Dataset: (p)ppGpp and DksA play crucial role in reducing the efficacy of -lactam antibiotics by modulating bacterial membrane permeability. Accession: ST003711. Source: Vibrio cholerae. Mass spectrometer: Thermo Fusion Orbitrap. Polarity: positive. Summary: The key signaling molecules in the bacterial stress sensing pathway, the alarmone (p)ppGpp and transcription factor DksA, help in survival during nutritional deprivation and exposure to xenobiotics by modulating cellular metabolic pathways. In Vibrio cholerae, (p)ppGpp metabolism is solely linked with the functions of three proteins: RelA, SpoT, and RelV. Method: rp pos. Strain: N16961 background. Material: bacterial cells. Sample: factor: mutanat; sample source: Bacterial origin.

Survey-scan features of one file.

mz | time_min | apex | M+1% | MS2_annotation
148.0969 | 1.20 | 5.2e4 | - |
113.0347 | 1.23 | 9.7e5 | 4 |
245.0632 | 1.23 | 2.3e5 | 9 |
249.1081 | 1.25 | 1.0e5 | 9 |
231.0976 | 1.25 | 4.9e4 | - |
308.0912 | 1.31 | 5.0e5 | 12 |
124.0394 | 1.34 | 5.4e6 | 6 |
150.0585 | 1.43 | 6.8e5 | 6 | Methionine, C5H11NO2S [M+H]+
139.0503 | 1.43 | 1.1e5 | 6 | C6H7N2O2+
133.0319 | 1.43 | 9.5e4 | - | C5H9O2S+
171.0264 | 1.46 | 7.3e4 | - |
245.0632 | 1.55 | 9.4e4 | - |
215.0162 | 1.58 | 1.1e5 | - |
210.0608 | 1.58 | 5.1e4 | - |
138.0429 | 1.64 | 5.9e4 | - |
175.0017 | 1.64 | 4.7e4 | - |
137.0459 | 1.67 | 3.8e6 | 5 |
273.0845 | 1.67 | 6.3e5 | 12 | C10H9N8O2+
295.0664 | 1.70 | 5.1e5 | 11 | C10H8N8NaO2+
159.0278 | 1.70 | 3.0e5 | 7 |
130.0500 | 1.85 | 8.7e4 | - |
248.0319 | 1.96 | 1.2e5 | 9 | Pyridoxal 5'-phosphate, C8H10NO6P [M+H]+
245.1132 | 1.96 | 6.3e4 | 10 |
89.0599 | 2.02 | 8.9e4 | - | C4H9O2+
148.9758 | 2.08 | 5.5e4 | - |
221.1537 | 2.11 | 4.2e5 | - | C14H21O2+
206.0482 | 2.23 | 2.6e5 | 9 | C7H12NO4S+
153.1275 | 2.26 | 5.1e5 | - |
102.9704 | 2.26 | 9.1e4 | - |
234.2428 | 2.26 | 6.2e4 | - | C13H32NO2+
245.0769 | 2.41 | 4.5e5 | 11 |
113.0347 | 2.41 | 4.2e5 | 5 | C4H5N2O2+
511.1285 | 2.41 | 8.2e4 | 22 |
489.1465 | 2.41 | 8.0e4 | 20 |
267.0588 | 2.44 | 4.2e5 | 11 |
329.0293 | 2.44 | 6.9e4 | 13 |
371.1015 | 2.55 | 1.2e6 | - |
149.9611 | 2.58 | 4.6e4 | - |
445.1203 | 2.61 | 8.6e5 | - |
136.0758 | 2.70 | 5.0e4 | - | C8H10NO+
182.0814 | 2.73 | 7.9e5 | 10 | Tyrosine, C9H11NO3 [M+H]+
165.0546 | 2.73 | 8.1e4 | 11 |
132.1021 | 2.82 | 1.1e6 | 8 |
86.0966 | 2.82 | 2.4e5 | 5 |
176.0376 | 2.85 | 8.7e4 | - | C6H10NO3S+
222.1570 | 2.91 | 6.8e4 | - |
462.1467 | 2.94 | 4.8e4 | - |
259.0925 | 2.97 | 5.9e4 | 13 |
132.1020 | 3.09 | 2.7e6 | 6 |
86.0966 | 3.09 | 4.3e5 | 6 |
307.0833 | 3.14 | 3.8e5 | 23 |
613.1594 | 3.14 | 5.9e4 | 23 |
148.9758 | 3.14 | 5.1e4 | - |
148.9758 | 3.26 | 5.4e4 | - |
127.0503 | 3.26 | 4.4e4 | - |
169.0471 | 3.35 | 6.4e4 | - |
129.0547 | 3.35 | 4.9e4 | - |
152.0568 | 3.38 | 3.3e5 | 5 | C5H6N5O+
284.0990 | 3.41 | 3.2e5 | 11 | Guanosine, C10H13N5O5 [M+H]+
215.1391 | 3.44 | 4.8e4 | - |
239.1982 | 3.50 | 4.2e5 | 16 |
148.9758 | 3.56 | 5.0e4 | - |
268.1042 | 3.65 | 2.1e6 | 12 |
314.0918 | 3.65 | 4.4e4 | - |
396.0804 | 3.71 | 5.4e4 | - |
169.0472 | 3.74 | 2.2e5 | - |
380.1123 | 3.74 | 1.7e5 | - |
129.0547 | 3.74 | 1.0e5 | - | C6H9O3+
231.0176 | 3.74 | 4.9e4 | - |
234.0972 | 3.74 | 4.4e4 | - |
323.0986 | 3.80 | 5.6e4 | - |
239.1617 | 3.80 | 5.1e4 | - |
261.1445 | 3.82 | 1.5e5 | 11 |
194.1176 | 3.85 | 1.0e5 | 12 |
284.0991 | 3.88 | 1.6e7 | 11 | C10H14N5O5+
137.0459 | 3.88 | 6.8e6 | 5 |
269.0882 | 3.88 | 6.6e6 | 12 |
537.1692 | 3.88 | 4.4e6 | 22 |
552.1800 | 3.88 | 3.9e6 | 22 |
152.0568 | 3.88 | 2.8e6 | 6 | C5H6N5O+
567.1905 | 3.88 | 7.2e5 | - |
285.0962 | 3.88 | 2.3e5 | - |
270.0855 | 3.88 | 9.6e4 | - |
559.1507 | 3.91 | 3.9e5 | 22 |
430.1569 | 3.91 | 5.8e4 | 16 |
353.0405 | 3.91 | 4.5e4 | - |
247.1289 | 3.94 | 3.9e5 | 10 | Val-Glu, C10H18N2O5 [M+H]+
291.0700 | 3.94 | 3.8e5 | 12 |
306.0809 | 3.94 | 1.0e5 | - |
307.0440 | 3.94 | 6.0e4 | 10 |
323.0987 | 4.00 | 8.3e4 | - |
375.1147 | 4.03 | 2.4e5 | - |
880.1897 | 4.03 | 9.2e4 | 31 |
666.2829 | 4.03 | 7.1e4 | - |
268.1041 | 4.06 | 2.9e5 | - | 2'-Deoxyguanosine, C10H13N5O4 [M+H]+
137.0459 | 4.09 | 4.7e5 | - |
275.0751 | 4.09 | 2.2e5 | - |
664.2310 | 4.15 | 4.5e4 | 32 |
263.0697 | 4.21 | 4.9e5 | 11 | C9H15N2O5S+
290.1710 | 4.21 | 8.1e4 | - |
356.1201 | 4.24 | 9.3e4 | 14 | C13H18N5O7+
590.6704 | 4.30 | 5.7e4 | 55 |
404.6823 | 4.33 | 1.3e5 | - |
808.3571 | 4.33 | 1.3e5 | 37 |
244.1115 | 4.33 | 6.9e4 | - |
597.6782 | 4.36 | 7.5e5 | 47 |
608.6693 | 4.36 | 2.2e5 | 41 |
619.6604 | 4.36 | 8.5e4 | 46 |
616.6515 | 4.36 | 5.8e4 | 53 |
624.1336 | 4.36 | 5.0e4 | 119 |
573.1905 | 4.39 | 2.5e6 | 24 |
276.1079 | 4.39 | 2.5e6 | 13 | C11H18NO7+
437.1767 | 4.39 | 9.7e4 | - |
314.0636 | 4.39 | 8.9e4 | - |
360.0602 | 4.39 | 7.3e4 | - |
186.0761 | 4.39 | 6.8e4 | - |
321.1656 | 4.39 | 6.8e4 | - | C13H25N2O7+
298.0899 | 4.41 | 1.3e6 | 12 | C11H17NNaO7+
737.3199 | 4.41 | 1.1e5 | - |
318.1660 | 4.41 | 8.3e4 | - |
374.6304 | 4.47 | 7.1e4 | - |
316.1140 | 4.47 | 4.7e4 | - |
166.0863 | 4.53 | 6.3e6 | 9 | C9H12NO2+
120.0810 | 4.53 | 9.1e5 | 9 | C8H10N+
188.0682 | 4.53 | 7.9e4 | - |
381.6381 | 4.53 | 6.0e4 | 36 |
298.1146 | 4.56 | 2.2e5 | - |
808.3569 | 4.59 | 3.0e5 | 37 |
404.6823 | 4.59 | 2.1e5 | 35 |
288.1918 | 4.59 | 2.1e5 | - | C13H26N3O4+
367.6407 | 4.59 | 5.9e4 | 33 |
463.2399 | 4.62 | 8.0e4 | - |
362.1922 | 4.65 | 8.4e4 | - |
318.2024 | 4.65 | 8.1e4 | - | C14H28N3O5+
648.2724 | 4.74 | 6.3e4 | - |
409.2083 | 4.74 | 5.3e4 | - |
233.1496 | 4.77 | 7.8e4 | - |
261.1445 | 4.80 | 2.2e5 | 12 | C11H21N2O5+
255.0588 | 4.86 | 2.7e5 | 10 | C8H12N2NaO6+
260.1605 | 4.86 | 1.5e5 | - | C11H22N3O4+
233.0769 | 4.86 | 1.0e5 | 9 | C8H13N2O6+
250.1034 | 4.86 | 5.4e4 | 13 |
215.0663 | 4.86 | 5.3e4 | - | C8H11N2O5+
302.1963 | 4.89 | 3.4e5 | - |
220.1181 | 4.92 | 1.4e5 | - | pantothenic acid, C9H17NO5 [M+H]+
346.1975 | 4.92 | 8.1e4 | - |
203.1391 | 4.92 | 8.0e4 | - |
209.0423 | 4.95 | 8.0e5 | - |
169.0498 | 4.95 | 4.7e5 | - |
497.1163 | 4.95 | 5.1e4 | 41 |
123.0442 | 4.95 | 4.4e4 | - |
189.1235 | 4.98 | 7.5e4 | - |
233.1497 | 5.01 | 4.0e5 | - |
243.1830 | 5.01 | 1.4e5 | - |
318.1661 | 5.04 | 4.9e4 | 17 |
261.1446 | 5.07 | 8.8e4 | - |
332.1817 | 5.07 | 6.5e4 | - |
300.1919 | 5.07 | 5.1e4 | - |
326.1098 | 5.09 | 2.5e6 | 13 |
348.0915 | 5.09 | 3.4e5 | - |
152.0567 | 5.09 | 1.0e5 | - |
360.2130 | 5.09 | 9.2e4 | - | C16H30N3O6+
137.0458 | 5.15 | 7.7e4 | - |
401.7372 | 5.15 | 5.7e4 | - |
311.0987 | 5.18 | 8.6e5 | 13 | C12H15N4O6+
333.0806 | 5.18 | 2.7e5 | - | C12H14N4NaO6+
534.2770 | 5.18 | 1.5e5 | 24 | C22H40N5O10+
231.1703 | 5.21 | 1.6e5 | - |
332.2180 | 5.24 | 7.9e4 | - | C15H30N3O5+
229.1547 | 5.27 | 4.0e5 | 12 |
730.2427 | 5.27 | 1.9e5 | - |
365.6251 | 5.27 | 1.7e5 | - |
302.2075 | 5.30 | 1.6e5 | 13 |
403.1276 | 5.36 | 4.5e4 | - |
163.9767 | 5.42 | 1.5e5 | - |
298.0971 | 5.48 | 1.2e6 | 12 | 5'-methylthioadenosine, C11H15N5O3S [M+H]+
549.0781 | 5.48 | 8.5e4 | 35 |
293.1910 | 5.48 | 6.0e4 | - |
231.1703 | 5.51 | 1.5e5 | - |
728.2271 | 5.51 | 1.5e5 | 37 |
364.6173 | 5.51 | 6.4e4 | 31 |
205.0973 | 5.54 | 5.6e5 | 13 | Tryptophan, C11H12N2O2 [M+H]+
188.0706 | 5.54 | 2.0e5 | - |
227.1754 | 5.54 | 7.1e4 | - | C12H23N2O2+
296.1356 | 5.57 | 1.9e6 | 14 |
820.8492 | 5.60 | 6.8e4 | 97 |
162.9914 | 5.60 | 5.3e4 | - |
137.1327 | 5.69 | 6.1e5 | - |
396.5441 | 5.69 | 5.3e4 | - |
174.0220 | 5.69 | 4.8e4 | - |
371.2167 | 5.84 | 1.8e5 | 40 |
300.1919 | 5.84 | 4.7e4 | - | C14H26N3O4+
231.1704 | 5.87 | 5.8e5 | 12 | C11H23N2O3+
263.1390 | 5.87 | 7.0e4 | - |
314.2075 | 5.87 | 5.8e4 | - | C15H28N3O4+
185.0808 | 5.92 | 6.5e4 | - | C9H13O4+
786.1645 | 6.04 | 8.7e4 | 28 |
316.2231 | 6.07 | 1.7e5 | 15 | C15H30N3O4+
185.0808 | 6.07 | 8.8e4 | 12 | C9H13O4+
207.0628 | 6.07 | 6.6e4 | 9 | C9H12NaO4+
346.1973 | 6.10 | 1.9e5 | 17 |
162.9914 | 6.10 | 5.1e4 | - |
149.0026 | 6.22 | 1.6e5 | - |
316.2232 | 6.25 | 7.4e4 | - | C15H30N3O4+
125.0390 | 6.25 | 6.0e4 | - |
245.1860 | 6.37 | 6.0e4 | - |
457.1120 | 6.58 | 2.4e5 | 16 | flavin mononucleotide, C17H21N4O9P [M+H]+
479.0940 | 6.58 | 5.5e4 | - |
360.2130 | 6.60 | 5.0e4 | - |
332.2181 | 6.72 | 5.7e4 | - |
414.8971 | 6.72 | 4.4e4 | 48 |
245.1861 | 6.75 | 8.5e5 | 12 |
541.2799 | 6.75 | 5.3e4 | 62 |
328.2232 | 6.78 | 5.1e4 | - |
392.2181 | 6.84 | 6.6e4 | - |
346.1974 | 6.90 | 5.2e4 | - |
388.2542 | 6.96 | 6.0e4 | - |
359.2290 | 6.99 | 7.2e4 | - | C16H31N4O5+
245.1860 | 7.05 | 5.1e4 | - |
162.9914 | 7.05 | 5.0e4 | - |
340.2596 | 7.14 | 1.2e5 | 22 |
362.2415 | 7.14 | 9.9e4 | - |
332.2181 | 7.17 | 7.6e4 | 17 |
428.7608 | 7.17 | 5.2e4 | - |
360.2130 | 7.20 | 2.5e5 | 14 | C16H30N3O6+
443.7660 | 7.23 | 2.1e5 | 44 |
432.2804 | 7.26 | 5.7e4 | - |
374.2286 | 7.31 | 9.3e4 | - |
330.2388 | 7.43 | 1.0e5 | - |
162.9914 | 7.43 | 4.8e4 | - |
239.0890 | 7.46 | 1.9e5 | - |
217.1071 | 7.46 | 9.8e4 | - |
714.8575 | 7.46 | 6.8e4 | 62 |
87.0806 | 7.52 | 1.3e5 | - |
241.0683 | 7.55 | 1.4e5 | - |
236.1129 | 7.55 | 5.7e4 | - |
342.2388 | 7.61 | 6.2e4 | 22 | diprotin A, C17H31N3O4 [M+H]+
182.1904 | 7.67 | 7.1e4 | - |
360.2129 | 7.76 | 6.4e4 | 18 |
162.9914 | 7.76 | 4.6e4 | - |
111.0805 | 7.79 | 1.6e5 | 8 | C7H11O+
453.3435 | 7.82 | 1.4e5 | - | C24H45N4O4+
199.0941 | 7.85 | 1.7e5 | 8 |
375.2616 | 7.91 | 2.1e5 | 50 |
344.2544 | 7.91 | 6.3e4 | - |
175.0358 | 7.91 | 5.8e4 | - | C6H11N2S2+
197.0178 | 7.91 | 4.7e4 | - |
162.9914 | 7.94 | 4.6e4 | - |
321.1310 | 8.11 | 6.3e5 | 16 |
487.2188 | 8.11 | 5.9e5 | 27 | C24H31N4O7+
299.1490 | 8.11 | 1.6e5 | 16 | C15H23O6+
149.0961 | 8.11 | 6.5e4 | - |
165.0758 | 8.11 | 5.4e4 | - |
316.1755 | 8.11 | 5.2e4 | - |
218.2116 | 8.14 | 1.1e6 | - |
167.1043 | 8.14 | 4.9e4 | - |
441.3073 | 8.17 | 5.1e4 | - |
142.1227 | 8.20 | 7.0e4 | 12 |
185.1149 | 8.26 | 1.1e6 | 9 |
163.1330 | 8.26 | 5.0e5 | 9 |
304.2483 | 8.26 | 1.2e5 | 20 | C16H34NO4+
107.0704 | 8.26 | 8.7e4 | - |
89.0599 | 8.26 | 5.1e4 | - |
223.1305 | 8.29 | 1.0e5 | 12 |
211.0941 | 8.35 | 1.2e5 | - |
103.0755 | 8.35 | 9.0e4 | 8 |
171.1492 | 8.38 | 4.8e4 | - | C9H19N2O+
217.0472 | 8.44 | 1.1e5 | - |
306.2639 | 8.44 | 8.8e4 | 18 |
163.0390 | 8.44 | 5.6e4 | - |
197.0784 | 8.47 | 1.1e5 | - |
185.0573 | 8.50 | 5.5e4 | - |
83.0857 | 8.53 | 6.6e4 | 8 |
118.9791 | 8.67 | 8.6e4 | - |
301.1687 | 8.67 | 5.4e4 | - |
139.0754 | 8.67 | 5.0e4 | - |
213.1098 | 8.70 | 9.1e6 | 10 |
191.1279 | 8.70 | 3.8e6 | 10 | C9H19O4+
73.0286 | 8.70 | 7.7e5 | - |
208.1544 | 8.70 | 6.8e5 | - | C9H22NO4+
116.9861 | 8.70 | 3.8e5 | - |
423.2354 | 8.70 | 3.5e5 | - |
132.9584 | 8.70 | 3.0e5 | - |
275.0803 | 8.70 | 2.2e5 | - |
135.0653 | 8.70 | 2.1e5 | - |
291.0526 | 8.70 | 1.3e5 | - |
229.0837 | 8.70 | 1.1e5 | - |
259.1027 | 8.70 | 5.8e4 | - |
89.0599 | 8.70 | 5.0e4 | - |
101.0962 | 8.70 | 4.8e4 | - |
145.1224 | 8.70 | 4.7e4 | - |
211.1331 | 8.73 | 2.1e6 | 14 | C12H19O3+
233.1150 | 8.73 | 1.3e6 | 14 |
271.0941 | 8.76 | 1.9e5 | 17 |
249.1123 | 8.76 | 1.1e5 | 17 | C14H17O4+
266.1388 | 8.76 | 7.8e4 | - | C14H20NO4+
257.1359 | 8.79 | 1.4e5 | - |
235.1541 | 8.79 | 5.7e4 | - |
252.1806 | 8.79 | 5.3e4 | - |
150.9689 | 8.82 | 1.1e5 | - |
261.1097 | 8.82 | 5.9e4 | - |
179.1067 | 8.85 | 4.5e4 | - |
237.1097 | 8.88 | 9.5e4 | - |
219.0992 | 8.88 | 5.9e4 | - |
183.0992 | 8.88 | 4.6e4 | - |
197.1172 | 8.88 | 4.4e4 | - |
246.2429 | 8.91 | 2.6e6 | 15 | C14H32NO2+
290.2690 | 8.91 | 3.6e5 | - |
117.0911 | 8.91 | 1.3e5 | 7 |
304.2483 | 8.91 | 9.8e4 | - | C16H34NO4+
211.1693 | 8.91 | 6.9e4 | 13 |
227.1254 | 8.94 | 1.5e5 | - |
233.1512 | 8.94 | 1.4e5 | - |
164.9845 | 8.94 | 1.3e5 | - |
205.1435 | 8.94 | 4.5e4 | - |
193.1587 | 8.97 | 1.6e5 | - | C13H21O+
202.2165 | 8.97 | 7.8e4 | - |
431.1889 | 8.97 | 6.5e4 | - |
275.0890 | 9.03 | 6.9e4 | - |
167.1067 | 9.03 | 5.3e4 | - |
301.1410 | 9.03 | 4.9e4 | 17 |
203.1066 | 9.03 | 4.8e4 | - |
239.1983 | 9.06 | 7.8e5 | 15 |
193.1587 | 9.12 | 2.4e5 | 15 |
233.1512 | 9.12 | 1.7e5 | 16 |
279.1592 | 9.12 | 1.3e5 | - |
351.2490 | 9.12 | 9.4e4 | 15 |
245.0786 | 9.15 | 9.5e5 | 13 |
223.0965 | 9.15 | 3.0e5 | - |
177.0547 | 9.15 | 2.8e5 | - |
149.0234 | 9.15 | 9.5e4 | - |
213.1461 | 9.18 | 1.4e5 | - |
97.1013 | 9.18 | 5.5e4 | - |
268.1544 | 9.21 | 5.5e5 | - |
273.1098 | 9.21 | 4.7e5 | 13 |
191.1067 | 9.21 | 9.2e4 | - |
283.1541 | 9.21 | 7.4e4 | - |
213.0887 | 9.21 | 6.5e4 | - |
228.1959 | 9.24 | 1.1e6 | 12 | C13H26NO2+
282.2041 | 9.24 | 7.2e5 | 15 |
162.0762 | 9.24 | 4.1e5 | - | C6H12NO4+
250.1777 | 9.24 | 2.3e5 | - |
274.2012 | 9.24 | 2.0e5 | - | C14H28NO4+
301.1046 | 9.24 | 1.2e5 | - |
219.1355 | 9.24 | 5.5e4 | - |
197.1536 | 9.24 | 5.5e4 | - |
195.1014 | 9.24 | 5.0e4 | - |
209.1148 | 9.24 | 4.8e4 | - |
255.1592 | 9.26 | 8.2e5 | 15 | C14H23O4+
277.1411 | 9.26 | 7.9e5 | 15 | C14H22NaO4+
272.1857 | 9.26 | 3.8e5 | - | C14H26NO4+
158.1541 | 9.29 | 9.0e5 | 10 | C9H20NO+
180.1359 | 9.29 | 2.4e5 | - |
247.1305 | 9.29 | 1.7e5 | 14 |
193.1200 | 9.29 | 1.4e5 | - |
171.1380 | 9.29 | 1.1e5 | - |
195.1380 | 9.29 | 9.8e4 | - |
253.0836 | 9.29 | 5.6e4 | - |
261.1460 | 9.29 | 4.8e4 | - |
409.1623 | 9.32 | 6.5e5 | - |
404.2069 | 9.32 | 6.1e5 | - | C22H30NO6+
387.1803 | 9.32 | 3.4e5 | - | C22H27O6+
223.1330 | 9.32 | 5.4e4 | - |
217.1199 | 9.32 | 4.9e4 | - |
245.1148 | 9.32 | 4.7e4 | - |
482.3242 | 9.35 | 1.8e5 | 28 |
321.1310 | 9.35 | 7.0e4 | - |
274.2742 | 9.38 | 2.3e7 | 16 |
318.3004 | 9.38 | 2.7e6 | 20 |
235.1693 | 9.38 | 1.1e5 | - |
179.1067 | 9.38 | 7.5e4 | - |
289.1410 | 9.38 | 4.9e4 | - |
272.2585 | 9.41 | 1.9e5 | - | C16H34NO2+
223.1693 | 9.41 | 5.9e4 | - |
376.2597 | 9.44 | 3.3e7 | 22 | C21H34N3O3+
398.2416 | 9.44 | 1.6e7 | 22 |
393.2862 | 9.44 | 1.3e7 | 23 |
290.2690 | 9.44 | 1.9e6 | 16 | C16H36NO3+
421.3173 | 9.44 | 5.6e5 | 29 |
537.3282 | 9.44 | 4.7e5 | - |
449.3486 | 9.44 | 4.1e5 | 28 |
460.2118 | 9.44 | 4.0e5 | - |
455.3016 | 9.44 | 1.6e5 | - |
463.3278 | 9.44 | 1.3e5 | 26 |
225.1486 | 9.44 | 4.6e4 | - |
230.2479 | 9.47 | 1.2e6 | - |
225.1961 | 9.47 | 6.4e4 | - |
241.1411 | 9.50 | 9.0e5 | 11 | C11H22NaO4+
437.1934 | 9.50 | 5.7e5 | - |
219.1591 | 9.50 | 3.3e5 | - | C11H23O4+
432.2381 | 9.50 | 2.7e5 | - |
173.1536 | 9.50 | 5.6e4 | - |
257.1147 | 9.50 | 5.0e4 | - |
235.1330 | 9.50 | 4.8e4 | - |
186.2216 | 9.50 | 4.4e4 | - |
311.1853 | 9.53 | 4.1e5 | - |
251.1278 | 9.53 | 3.6e5 | - | C14H19O4+
333.1672 | 9.53 | 3.0e5 | - |
273.1097 | 9.53 | 2.9e5 | - |
583.2551 | 9.53 | 2.7e5 | 35 |
